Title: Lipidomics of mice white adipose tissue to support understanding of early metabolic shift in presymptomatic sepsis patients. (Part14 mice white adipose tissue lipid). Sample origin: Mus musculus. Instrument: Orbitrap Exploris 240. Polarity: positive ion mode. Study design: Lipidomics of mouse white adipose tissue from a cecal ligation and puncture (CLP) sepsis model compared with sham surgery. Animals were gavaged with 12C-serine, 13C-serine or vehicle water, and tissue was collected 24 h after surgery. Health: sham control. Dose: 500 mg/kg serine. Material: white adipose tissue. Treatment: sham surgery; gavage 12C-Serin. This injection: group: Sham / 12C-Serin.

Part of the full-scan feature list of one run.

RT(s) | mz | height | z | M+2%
631 | 927.254 | 3.8e5 | - | -
631 | 880.262 | 3.4e5 | - | -
631 | 1099.359 | 3.3e5 | - | -
632 | 878.267 | 1.6e6 | - | -
632 | 283.175 | 3.8e5 | - | -
632 | 1043.338 | 1.7e6 | 1 | -
632 | 1012.305 | 7.0e5 | - | -
632 | 1032.316 | 6.9e5 | - | -
632 | 249.569 | 3.5e5 | - | -
632 | 520.333 | 2.9e5 | - | -
633 | 1019.217 | 1.9e6 | - | -
633 | 684.556 | 7.1e5 | 1 | -
633 | 967.252 | 7.1e5 | - | -
633 | 308.025 | 6.2e5 | - | -
633 | 288.922 | 3.5e5 | - | -
633 | 357.067 | 3.3e5 | - | -
633 | 1021.216 | 2.0e6 | 1 | 39
633 | 299.062 | 1.3e6 | - | -
633 | 285.010 | 7.8e5 | - | -
633 | 249.826 | 4.6e5 | - | -
633 | 249.576 | 4.4e5 | - | -
633 | 745.622 | 3.5e5 | - | -
633 | 1098.359 | 3.3e5 | - | -
634 | 203.086 | 1.9e6 | - | -
634 | 745.556 | 9.6e5 | - | -
634 | 1039.316 | 8.7e5 | - | -
634 | 1013.305 | 8.4e5 | 1 | -
634 | 508.581 | 8.0e5 | - | -
634 | 1000.463 | 5.1e5 | - | -
634 | 225.043 | 5.0e5 | - | -
634 | 227.451 | 4.8e5 | - | -
634 | 429.089 | 4.7e5 | - | -
634 | 250.068 | 3.2e5 | - | -
635 | 355.070 | 1.3e6 | - | -
635 | 359.029 | 1.1e6 | - | -
635 | 1001.150 | 1.0e6 | - | -
635 | 966.247 | 8.2e5 | - | -
635 | 250.075 | 4.5e5 | - | -
635 | 637.559 | 3.8e5 | - | -
635 | 249.819 | 3.5e5 | - | -
